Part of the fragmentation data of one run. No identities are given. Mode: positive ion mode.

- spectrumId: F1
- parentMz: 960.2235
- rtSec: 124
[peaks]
289.130 / 83
339.182 / 302
339.274 / 43
340.188 / 122
341.199 / 149
622.040 / 52
644.010 / 999
645.018 / 109
667.217 / 45

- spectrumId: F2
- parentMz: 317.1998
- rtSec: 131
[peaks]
93.038 / 137
105.038 / 206
119.057 / 170
145.074 / 161
147.093 / 162
149.071 / 120
154.061 / 120
159.094 / 112
161.072 / 216
166.061 / 194
167.069 / 132
168.079 / 999
169.081 / 199
177.073 / 120

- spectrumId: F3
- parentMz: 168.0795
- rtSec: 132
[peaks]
82.945 / 48
84.926 / 999
102.937 / 74
104.971 / 46
110.031 / 141
122.034 / 105
124.050 / 81
125.056 / 51
138.028 / 802
150.030 / 146
150.949 / 51
153.052 / 117
154.057 / 55
168.078 / 55

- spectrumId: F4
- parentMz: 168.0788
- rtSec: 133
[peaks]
84.926 / 999
97.993 / 35
102.939 / 110
110.028 / 69
124.056 / 50
138.029 / 357
153.052 / 66

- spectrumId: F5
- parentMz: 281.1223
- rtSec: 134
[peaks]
74.896 / 37
97.062 / 32
125.067 / 34
132.898 / 39
143.078 / 33
206.905 / 32
218.988 / 33
249.094 / 450
250.100 / 41
255.900 / 32
281.122 / 999

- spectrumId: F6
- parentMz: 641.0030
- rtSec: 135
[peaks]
251.119 / 85
399.067 / 79
540.009 / 118
602.022 / 999
603.016 / 138
622.023 / 210

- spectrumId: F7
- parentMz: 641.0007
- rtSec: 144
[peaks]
104.076 / 98
170.920 / 89
538.022 / 87
602.018 / 999
603.027 / 181
622.027 / 396
638.363 / 116
641.002 / 185

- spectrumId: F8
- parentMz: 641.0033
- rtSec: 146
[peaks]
404.390 / 122
473.815 / 117
482.881 / 134
507.509 / 115
538.110 / 134
602.018 / 999
622.033 / 376
640.999 / 204

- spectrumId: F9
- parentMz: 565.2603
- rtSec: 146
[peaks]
130.970 / 101
259.061 / 56
459.787 / 57
517.939 / 54
565.259 / 999

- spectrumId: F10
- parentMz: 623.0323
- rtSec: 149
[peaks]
289.930 / 53
331.944 / 107
351.951 / 74
393.964 / 190
413.971 / 116
415.965 / 116
455.983 / 170
457.978 / 60
475.988 / 190
477.986 / 321
540.004 / 874
541.007 / 105
558.016 / 289
623.032 / 999

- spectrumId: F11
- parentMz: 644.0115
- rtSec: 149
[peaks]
582.014 / 59
602.026 / 228
603.021 / 49
622.032 / 54
644.011 / 999

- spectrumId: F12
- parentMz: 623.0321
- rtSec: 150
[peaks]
289.930 / 60
331.944 / 112
351.949 / 65
393.963 / 190
413.969 / 104
415.965 / 105
455.983 / 173
457.978 / 59
475.990 / 206
477.985 / 346
540.004 / 847
541.005 / 92
558.015 / 289
623.031 / 999

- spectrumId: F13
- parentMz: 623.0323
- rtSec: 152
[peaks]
289.931 / 48
331.945 / 103
351.950 / 72
393.963 / 189
413.971 / 124
415.966 / 131
455.983 / 167
457.977 / 54
475.990 / 179
477.985 / 313
540.004 / 886
541.007 / 101
558.014 / 277
623.032 / 999

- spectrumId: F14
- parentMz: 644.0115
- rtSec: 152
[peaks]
177.084 / 60
235.921 / 43
486.419 / 41
512.801 / 49
518.019 / 79
519.019 / 47
530.879 / 43
562.009 / 55
602.025 / 359
603.024 / 60
622.020 / 77
639.957 / 44
642.394 / 72
644.011 / 999

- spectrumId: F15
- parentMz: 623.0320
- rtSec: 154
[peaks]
289.931 / 49
331.943 / 83
351.950 / 58
393.963 / 174
413.971 / 113
415.966 / 99
455.983 / 137
457.979 / 48
475.989 / 163
477.985 / 326
540.004 / 771
541.007 / 89
558.014 / 253
623.031 / 999

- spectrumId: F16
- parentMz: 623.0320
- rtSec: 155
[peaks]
289.931 / 55
331.943 / 88
351.950 / 60
393.963 / 170
413.971 / 117
415.966 / 104
455.983 / 156
457.979 / 55
475.989 / 189
477.986 / 307
540.004 / 834
541.006 / 91
558.014 / 265
623.032 / 999

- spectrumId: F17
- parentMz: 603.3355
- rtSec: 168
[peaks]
104.077 / 491
132.075 / 231
185.025 / 78
220.087 / 69
292.110 / 98
293.116 / 65
347.116 / 59
568.337 / 61
588.302 / 62
600.311 / 65
600.373 / 999
601.323 / 107
601.381 / 406
603.333 / 976

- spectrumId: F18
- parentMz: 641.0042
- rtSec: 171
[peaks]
89.028 / 243
133.060 / 293
177.090 / 327
339.174 / 266
602.016 / 999
603.037 / 182
611.312 / 206
622.040 / 306
637.989 / 177
641.005 / 435

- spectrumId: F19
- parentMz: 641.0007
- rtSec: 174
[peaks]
190.056 / 248
285.109 / 241
339.182 / 171
437.222 / 194
602.021 / 999
603.030 / 308
622.027 / 386

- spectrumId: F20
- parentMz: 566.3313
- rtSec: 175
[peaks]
104.076 / 670
105.080 / 45
123.017 / 32
132.074 / 138
133.080 / 65
158.940 / 38
303.138 / 36
418.911 / 34
548.309 / 37
566.332 / 999

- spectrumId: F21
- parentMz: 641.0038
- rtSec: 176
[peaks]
379.178 / 94
433.148 / 104
532.785 / 97
602.023 / 999
603.019 / 147
622.027 / 108
637.981 / 105
639.324 / 431
641.008 / 116

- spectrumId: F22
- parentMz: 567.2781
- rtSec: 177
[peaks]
104.076 / 16
118.021 / 14
132.074 / 17
150.987 / 13
160.899 / 12
162.031 / 12
331.097 / 23
405.218 / 30
455.178 / 38
469.199 / 63
470.201 / 13
564.249 / 21
565.236 / 14
567.276 / 999

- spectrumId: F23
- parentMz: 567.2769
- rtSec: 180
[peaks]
104.073 / 37
113.030 / 28
132.072 / 35
133.083 / 29
250.162 / 30
392.856 / 27
405.223 / 50
455.189 / 29
457.191 / 32
469.204 / 80
470.200 / 42
550.335 / 33
564.248 / 32
567.278 / 999

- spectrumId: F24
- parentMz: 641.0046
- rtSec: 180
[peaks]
208.956 / 101
279.083 / 100
325.184 / 118
366.877 / 101
518.160 / 94
541.018 / 113
542.002 / 110
602.020 / 999
603.031 / 153
622.031 / 253
638.338 / 108
640.996 / 194

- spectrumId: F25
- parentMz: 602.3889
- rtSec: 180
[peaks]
104.078 / 331
132.074 / 97
133.077 / 61
176.073 / 58
188.083 / 50
189.223 / 52
227.104 / 61
252.073 / 55
339.185 / 53
424.331 / 61
567.279 / 61
569.292 / 57
570.361 / 74
602.389 / 999

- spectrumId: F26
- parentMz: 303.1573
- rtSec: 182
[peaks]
198.072 / 148
211.074 / 122
213.085 / 259
227.062 / 216
227.099 / 186
228.071 / 154
228.114 / 121
229.115 / 142
240.108 / 123
241.080 / 999
242.085 / 219
255.097 / 272
256.106 / 874
271.129 / 888

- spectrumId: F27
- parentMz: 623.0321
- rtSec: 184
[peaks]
289.931 / 58
331.943 / 101
351.951 / 66
393.963 / 183
413.971 / 116
415.966 / 103
455.983 / 148
457.979 / 56
475.990 / 188
477.985 / 305
540.004 / 831
541.006 / 102
558.015 / 275
623.032 / 999

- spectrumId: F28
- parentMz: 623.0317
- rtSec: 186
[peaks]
289.931 / 61
331.943 / 113
351.951 / 92
393.963 / 184
413.971 / 132
415.967 / 131
455.982 / 170
457.978 / 52
475.989 / 188
477.985 / 331
540.004 / 873
541.007 / 105
558.016 / 303
623.032 / 999

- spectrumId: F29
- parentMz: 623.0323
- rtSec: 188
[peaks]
289.931 / 52
331.944 / 86
351.950 / 71
393.963 / 168
413.971 / 104
415.966 / 106
455.982 / 156
457.980 / 47
475.990 / 184
477.985 / 334
540.004 / 836
541.006 / 86
558.015 / 277
623.032 / 999

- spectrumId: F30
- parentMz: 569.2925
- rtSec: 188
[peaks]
104.075 / 107
117.027 / 72
161.038 / 68
185.024 / 62
197.019 / 66
199.010 / 63
233.986 / 87
265.956 / 69
268.960 / 67
334.020 / 80
407.240 / 83
471.213 / 61
567.281 / 81
569.295 / 999

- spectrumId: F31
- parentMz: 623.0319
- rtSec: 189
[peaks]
289.930 / 66
331.943 / 95
351.950 / 72
393.963 / 177
413.971 / 119
415.965 / 110
455.982 / 154
457.977 / 55
475.990 / 189
477.986 / 329
540.003 / 866
541.007 / 87
558.015 / 312
623.031 / 999

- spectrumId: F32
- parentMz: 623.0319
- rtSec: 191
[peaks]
289.931 / 51
331.944 / 111
351.952 / 76
393.962 / 201
413.971 / 121
415.966 / 122
455.983 / 170
457.977 / 67
475.990 / 219
477.985 / 370
540.004 / 908
541.008 / 101
558.014 / 295
623.031 / 999

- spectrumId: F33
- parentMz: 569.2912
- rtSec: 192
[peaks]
91.021 / 30
104.076 / 225
132.073 / 52
178.084 / 25
331.092 / 31
339.188 / 31
456.979 / 18
457.195 / 59
470.275 / 20
471.222 / 80
487.211 / 31
549.274 / 22
567.291 / 40
569.291 / 999

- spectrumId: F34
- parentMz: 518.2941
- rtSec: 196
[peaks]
111.014 / 83
118.021 / 620
137.034 / 457
203.162 / 67
231.156 / 140
249.169 / 176
277.167 / 999
278.169 / 241
320.210 / 64
351.206 / 209
352.211 / 68
486.267 / 173
487.272 / 72
518.292 / 123

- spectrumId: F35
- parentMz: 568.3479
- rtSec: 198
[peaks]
86.063 / 20
104.076 / 591
105.079 / 32
132.075 / 137
470.278 / 12
550.331 / 25
551.338 / 17
565.316 / 17
565.351 / 15
568.347 / 999

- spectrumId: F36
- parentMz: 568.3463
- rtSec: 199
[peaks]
104.076 / 481
132.075 / 249
133.077 / 20
240.899 / 18
250.925 / 26
331.080 / 18
470.272 / 67
550.348 / 21
565.262 / 128
565.314 / 40
566.268 / 47
568.345 / 999

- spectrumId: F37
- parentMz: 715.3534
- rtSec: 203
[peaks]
89.030 / 35
553.307 / 44
554.298 / 38
598.361 / 27
618.109 / 33
622.033 / 40
715.352 / 999

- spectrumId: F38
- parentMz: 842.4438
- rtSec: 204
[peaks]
96.012 / 174
140.008 / 192
155.011 / 112
176.033 / 999
281.199 / 387
323.245 / 246
349.266 / 204
366.093 / 224
369.255 / 119
395.273 / 539
396.276 / 119
413.283 / 181
445.309 / 105
842.441 / 473

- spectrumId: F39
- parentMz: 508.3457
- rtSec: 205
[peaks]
104.076 / 423
105.079 / 21
132.075 / 135
476.317 / 999
477.321 / 289
478.319 / 48
508.347 / 70

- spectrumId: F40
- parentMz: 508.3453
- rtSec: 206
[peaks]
104.076 / 453
132.074 / 143
476.318 / 999
477.321 / 260
478.324 / 44
508.344 / 53

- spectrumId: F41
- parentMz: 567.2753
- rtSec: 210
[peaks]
104.075 / 72
132.073 / 20
140.046 / 12
157.026 / 13
185.028 / 14
193.058 / 15
259.058 / 15
331.092 / 14
331.150 / 16
404.824 / 14
405.216 / 51
469.203 / 14
565.333 / 13
567.276 / 999

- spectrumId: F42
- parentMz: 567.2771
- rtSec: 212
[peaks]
104.076 / 172
105.079 / 22
132.073 / 86
148.990 / 22
226.935 / 30
345.106 / 18
366.874 / 21
405.223 / 28
516.325 / 27
552.346 / 31
567.278 / 999

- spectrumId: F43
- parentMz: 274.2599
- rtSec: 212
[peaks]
84.927 / 28
88.042 / 100
102.060 / 62
106.056 / 67
119.057 / 40
157.054 / 29
170.939 / 35
194.931 / 45
194.998 / 32
212.929 / 32
224.921 / 30
230.228 / 31
256.248 / 232
274.260 / 999

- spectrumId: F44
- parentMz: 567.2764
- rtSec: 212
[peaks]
104.076 / 124
105.086 / 13
132.076 / 61
133.075 / 14
259.063 / 14
380.131 / 13
412.779 / 13
469.206 / 25
470.266 / 18
485.189 / 16
539.286 / 16
552.346 / 17
564.333 / 16
567.276 / 999

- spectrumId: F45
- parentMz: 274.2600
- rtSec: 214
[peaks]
84.926 / 42
88.042 / 135
106.055 / 118
171.094 / 16
201.108 / 17
212.929 / 43
230.234 / 23
256.248 / 177
257.251 / 23
274.260 / 999

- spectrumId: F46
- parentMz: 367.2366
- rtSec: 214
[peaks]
80.913 / 58
107.056 / 60
109.034 / 65
178.868 / 61
188.898 / 118
206.904 / 85
223.041 / 65
224.920 / 52
335.170 / 85
337.156 / 52
365.079 / 56
367.233 / 999

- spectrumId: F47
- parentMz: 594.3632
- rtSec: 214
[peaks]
91.021 / 41
93.035 / 34
104.076 / 664
132.073 / 294
133.081 / 48
140.994 / 32
159.093 / 31
178.086 / 47
181.052 / 31
244.097 / 38
285.103 / 34
576.351 / 62
577.359 / 37
594.363 / 999

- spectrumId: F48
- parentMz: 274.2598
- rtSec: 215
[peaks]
70.028 / 27
84.925 / 87
88.043 / 94
91.019 / 29
102.058 / 31
106.060 / 39
130.973 / 37
158.906 / 29
174.876 / 33
230.231 / 38
230.938 / 41
256.250 / 222
257.251 / 56
274.259 / 999

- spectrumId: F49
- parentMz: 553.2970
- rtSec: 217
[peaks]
104.076 / 366
105.080 / 49
132.075 / 170
178.085 / 68
203.033 / 47
259.065 / 77
306.145 / 32
454.274 / 50
483.211 / 51
534.342 / 301
535.342 / 116
536.349 / 47
537.361 / 33
553.296 / 999

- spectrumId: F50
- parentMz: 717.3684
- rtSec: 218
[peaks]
275.027 / 27
377.123 / 23
386.137 / 24
480.555 / 23
555.317 / 64
556.311 / 37
622.024 / 25
717.370 / 999

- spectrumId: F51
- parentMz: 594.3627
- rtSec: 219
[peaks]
86.062 / 24
104.076 / 592
105.079 / 45
132.075 / 212
133.078 / 24
496.285 / 32
576.351 / 27
594.363 / 999

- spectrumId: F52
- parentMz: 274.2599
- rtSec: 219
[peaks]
70.030 / 28
88.042 / 39
98.943 / 45
99.955 / 36
102.060 / 36
106.055 / 65
148.926 / 26
210.935 / 29
230.232 / 61
234.898 / 28
254.235 / 34
256.248 / 179
257.253 / 25
274.260 / 999

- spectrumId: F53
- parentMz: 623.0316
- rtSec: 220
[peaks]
289.930 / 57
331.944 / 81
351.951 / 68
393.963 / 178
413.971 / 97
415.967 / 112
455.983 / 156
457.978 / 53
475.989 / 174
477.985 / 309
540.004 / 812
541.007 / 82
558.016 / 244
623.032 / 999

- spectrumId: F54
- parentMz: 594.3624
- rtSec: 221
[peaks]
98.942 / 23
104.075 / 503
132.076 / 150
158.974 / 46
178.086 / 33
213.098 / 24
248.101 / 31
277.199 / 33
300.948 / 24
351.173 / 24
471.985 / 30
576.349 / 54
591.340 / 38
594.361 / 999

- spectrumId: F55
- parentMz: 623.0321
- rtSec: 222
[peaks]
289.930 / 62
331.944 / 113
351.951 / 89
393.963 / 195
413.971 / 128
415.966 / 117
455.982 / 165
457.980 / 63
475.989 / 182
477.985 / 330
540.004 / 857
541.007 / 95
558.015 / 273
623.032 / 999

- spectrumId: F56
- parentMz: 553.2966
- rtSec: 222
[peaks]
104.076 / 206
105.079 / 12
132.074 / 87
185.021 / 18
201.018 / 10
331.090 / 21
391.239 / 17
483.216 / 26
484.219 / 10
534.339 / 156
535.284 / 11
535.342 / 58
536.349 / 17
553.296 / 999

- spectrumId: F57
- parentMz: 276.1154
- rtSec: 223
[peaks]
88.041 / 37
98.943 / 33
106.056 / 65
107.053 / 23
116.954 / 21
130.976 / 27
134.968 / 20
158.975 / 34
176.985 / 27
212.926 / 23
256.248 / 127
257.253 / 32
274.260 / 999

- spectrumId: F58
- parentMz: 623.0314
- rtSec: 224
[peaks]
289.930 / 53
331.944 / 81
351.949 / 68
393.962 / 175
413.971 / 104
415.966 / 107
455.983 / 162
457.980 / 51
475.990 / 171
477.986 / 288
540.004 / 768
541.006 / 93
558.015 / 256
623.032 / 999

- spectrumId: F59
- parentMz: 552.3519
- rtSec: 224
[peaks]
86.062 / 68
104.076 / 999
105.079 / 64
118.045 / 47
132.075 / 269
133.079 / 70
393.053 / 36
400.227 / 49
483.207 / 75
534.339 / 733
535.344 / 280
536.343 / 38
549.263 / 50
552.351 / 977

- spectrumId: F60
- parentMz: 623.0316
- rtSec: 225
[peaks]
289.930 / 48
331.943 / 82
351.950 / 66
393.964 / 163
413.971 / 103
415.966 / 101
455.982 / 130
457.979 / 48
475.990 / 170
477.986 / 310
540.003 / 772
541.007 / 91
558.015 / 255
623.031 / 999

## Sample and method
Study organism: Rivulariaceae
MS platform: maXis
Sample: method: C18 reversed phase LC-MS/MS, maXis Q-TOF, ESI
Title: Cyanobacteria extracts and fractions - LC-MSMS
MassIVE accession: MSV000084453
